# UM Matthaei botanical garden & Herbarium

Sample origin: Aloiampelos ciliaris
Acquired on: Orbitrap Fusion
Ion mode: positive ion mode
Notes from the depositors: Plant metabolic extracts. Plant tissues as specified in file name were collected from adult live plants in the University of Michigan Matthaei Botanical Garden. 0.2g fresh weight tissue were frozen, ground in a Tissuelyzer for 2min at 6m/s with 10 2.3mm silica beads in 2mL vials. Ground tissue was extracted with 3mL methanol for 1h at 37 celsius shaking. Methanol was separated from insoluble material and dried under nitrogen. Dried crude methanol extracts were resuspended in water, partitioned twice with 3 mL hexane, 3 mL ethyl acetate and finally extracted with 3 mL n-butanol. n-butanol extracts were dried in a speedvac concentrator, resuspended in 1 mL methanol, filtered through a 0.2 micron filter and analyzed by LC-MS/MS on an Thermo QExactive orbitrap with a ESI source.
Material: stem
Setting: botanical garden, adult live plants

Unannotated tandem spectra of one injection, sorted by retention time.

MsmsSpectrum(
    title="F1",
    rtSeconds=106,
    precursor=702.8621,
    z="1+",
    mzs=[90.9770,158.9638,226.9510,294.9382,362.9256,430.9127],
    intensities=[11,19,100,5,17,5]
)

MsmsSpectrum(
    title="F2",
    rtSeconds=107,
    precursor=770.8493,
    mzs=[158.9637,226.9509,294.9382,362.9253,430.9129,498.9001,566.8884],
    intensities=[14,100,7,39,25,4,2]
)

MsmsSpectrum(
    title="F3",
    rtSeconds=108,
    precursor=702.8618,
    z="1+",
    mzs=[90.9770,158.9638,226.9510,294.9385,362.9258,430.9125],
    intensities=[9,17,100,6,22,6]
)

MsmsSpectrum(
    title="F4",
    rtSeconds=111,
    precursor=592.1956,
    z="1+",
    mzs=[83.1078,134.0323,138.0520,250.0793,262.8646,336.9450,336.9836,365.1046,424.5052],
    intensities=[2,27,2,46,3,3,8,100,3]
)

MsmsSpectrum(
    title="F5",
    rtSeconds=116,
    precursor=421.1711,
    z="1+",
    mzs=[151.0751,167.0705,193.0853,205.0858,217.0860,219.1008,229.0861,231.1019,235.0960,245.0798,247.0962,251.0902,253.1053,259.0956,265.1064,336.9897,337.0261,349.1294,367.1393,385.1474,403.1580,421.1700],
    intensities=[26,7,11,7,30,7,8,10,100,9,12,7,23,92,15,9,10,27,23,12,49,45]
)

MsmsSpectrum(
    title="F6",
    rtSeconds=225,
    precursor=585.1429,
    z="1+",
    mzs=[99.8545,118.0375,171.2234,198.9394,310.2860,336.8848,336.9202,336.9761,347.0951,585.1410],
    intensities=[3,4,4,4,4,4,10,5,17,100]
)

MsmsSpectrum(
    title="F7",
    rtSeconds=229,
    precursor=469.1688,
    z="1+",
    mzs=[83.0097,123.0438,155.0700,165.0534,167.0698,181.0488,183.0649,185.0406,195.7940,201.0346,208.0733,209.0821,225.0753,226.0829,232.0699,259.0783,349.1357,433.1598,438.1486,439.1569,451.1715,469.1667],
    intensities=[1,4,9,1,2,3,22,1,1,2,2,1,2,1,11,5,2,4,5,3,3,100]
)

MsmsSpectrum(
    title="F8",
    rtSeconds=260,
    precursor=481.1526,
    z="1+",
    mzs=[131.0489,137.0600,161.0589,163.0743,175.0756,177.0533,181.0861,219.1013,256.8018,293.1185,297.1113,311.1274,325.1430,336.9126,336.9485,343.1534,357.2693],
    intensities=[5,8,6,14,3,4,5,50,3,3,9,100,5,6,4,17,3]
)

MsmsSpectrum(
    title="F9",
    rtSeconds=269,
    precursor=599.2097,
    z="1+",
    mzs=[72.9083,179.0684,205.0468,211.0959,520.1313,599.2065],
    intensities=[4,4,65,14,5,100]
)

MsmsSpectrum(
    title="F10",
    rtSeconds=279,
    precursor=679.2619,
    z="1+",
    mzs=[53.9142,59.0292,68.0603,120.1184,163.0387,193.0493,256.8801,301.1177,307.0812,311.1039,319.1282,336.9213,336.9561,337.1375,343.1279,415.4819],
    intensities=[3,4,4,4,67,77,5,61,9,4,100,8,9,9,12,5]
)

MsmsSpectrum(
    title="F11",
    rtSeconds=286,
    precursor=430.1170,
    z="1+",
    mzs=[71.9295,85.0287,126.9398,145.0496,201.0000,233.0030,233.0263,251.0365,372.7365],
    intensities=[2,9,2,5,14,5,100,15,2]
)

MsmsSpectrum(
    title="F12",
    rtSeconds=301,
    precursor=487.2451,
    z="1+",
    mzs=[149.0960,163.0381,163.9742,175.0369,208.0611,211.7690,217.1579,235.1329,235.1689,237.0751,238.0791,239.0803,249.1082,288.1575,325.1061,336.9939,337.0327,426.2261,451.2211,469.2323,470.2158,487.2494],
    intensities=[11,5,5,5,6,4,9,5,36,61,48,58,5,6,8,10,5,17,20,100,8,15]
)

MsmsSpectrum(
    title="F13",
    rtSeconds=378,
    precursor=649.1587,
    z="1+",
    mzs=[79.0155,107.0492,112.9373,143.0537,145.0647,158.8554,181.0497,224.0591,239.1064,271.0987,273.0745,287.0911,313.1067,337.1716,337.2375,365.1374,407.1480,407.1986,427.3781,590.6982],
    intensities=[4,8,4,4,21,4,7,4,10,6,35,71,33,14,4,12,100,6,5,4]
)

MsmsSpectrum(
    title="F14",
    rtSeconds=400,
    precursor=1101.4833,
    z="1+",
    mzs=[138.0546,168.0654,186.0756,204.0861,261.0364,282.2801,300.2891,342.3008,362.0202,363.1218,375.4590,380.0019,534.3475,560.3214,736.3505,865.0084,939.4194],
    intensities=[11,8,7,57,13,8,100,7,7,5,6,6,6,14,39,8,36]
)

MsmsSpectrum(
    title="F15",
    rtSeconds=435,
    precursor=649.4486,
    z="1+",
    mzs=[59.0499,126.0626,177.0880,193.1196,207.0981,223.1296,253.1406,256.8888,269.1707,299.1823,337.1583,337.1927,337.2350,646.7870],
    intensities=[7,7,100,40,49,95,61,7,7,8,9,13,8,7]
)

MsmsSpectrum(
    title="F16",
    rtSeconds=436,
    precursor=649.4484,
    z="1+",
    mzs=[55.9718,93.0507,131.1077,146.0610,177.0881,193.1194,207.0985,223.1298,253.1398,255.8317,269.1722,299.1851,337.1708,337.2083,369.2261,503.3874],
    intensities=[3,3,4,3,100,41,45,92,53,4,7,7,7,8,6,5]
)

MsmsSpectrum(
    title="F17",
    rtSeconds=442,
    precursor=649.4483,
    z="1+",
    mzs=[59.0499,59.9448,62.9720,131.1065,177.0880,193.1195,207.0988,223.1297,242.0928,252.7130,253.1402,269.1703,283.1497,299.1820,341.8229,369.2241,625.1195],
    intensities=[3,2,2,5,100,31,53,92,3,3,49,6,4,8,3,7,3]
)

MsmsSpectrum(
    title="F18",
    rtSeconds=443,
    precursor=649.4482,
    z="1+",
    mzs=[76.9017,107.0746,131.1064,139.9521,173.1918,177.0880,193.1188,207.0981,214.8837,223.1297,253.1399,269.1741,337.1241,337.1575,337.1921,369.2246,529.5529],
    intensities=[4,4,5,4,4,100,35,53,5,85,48,6,6,9,6,9,5]
)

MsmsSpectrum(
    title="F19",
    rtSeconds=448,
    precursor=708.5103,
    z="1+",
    mzs=[473.3311,495.2645,520.2758,551.3271,607.3884,663.4532],
    intensities=[6,100,6,91,91,57]
)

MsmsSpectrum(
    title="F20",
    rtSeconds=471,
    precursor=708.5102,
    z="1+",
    mzs=[383.1396,439.2022,495.2648,551.3275,607.3900,663.4526],
    intensities=[2,15,90,100,88,56]
)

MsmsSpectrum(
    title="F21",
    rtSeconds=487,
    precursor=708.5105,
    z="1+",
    mzs=[57.0705,89.0600,133.0861,439.2036,495.2653,551.3276,607.3904,663.4528],
    intensities=[4,4,3,13,94,100,88,53]
)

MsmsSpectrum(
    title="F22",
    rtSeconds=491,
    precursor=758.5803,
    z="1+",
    mzs=[86.0969,184.0730,671.5207,684.5513,758.5873],
    intensities=[3,100,30,5,12]
)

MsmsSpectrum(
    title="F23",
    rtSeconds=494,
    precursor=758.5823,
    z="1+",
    mzs=[86.0968,184.0730,671.5207,684.5530,758.5880],
    intensities=[3,100,41,6,18]
)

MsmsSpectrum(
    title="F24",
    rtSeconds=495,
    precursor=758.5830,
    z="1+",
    mzs=[86.0969,184.0731,415.2819,671.5206,684.5523,758.5881],
    intensities=[3,100,2,44,7,17]
)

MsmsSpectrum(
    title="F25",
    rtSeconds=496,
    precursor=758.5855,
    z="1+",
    mzs=[86.0968,184.0730,391.2816,393.2979,415.2815,671.5203,684.5530,758.5880],
    intensities=[3,100,2,2,3,55,9,20]
)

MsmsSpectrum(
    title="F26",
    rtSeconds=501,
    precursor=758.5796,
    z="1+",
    mzs=[86.0968,184.0730,671.5206,684.5516,758.5872],
    intensities=[3,100,28,5,11]
)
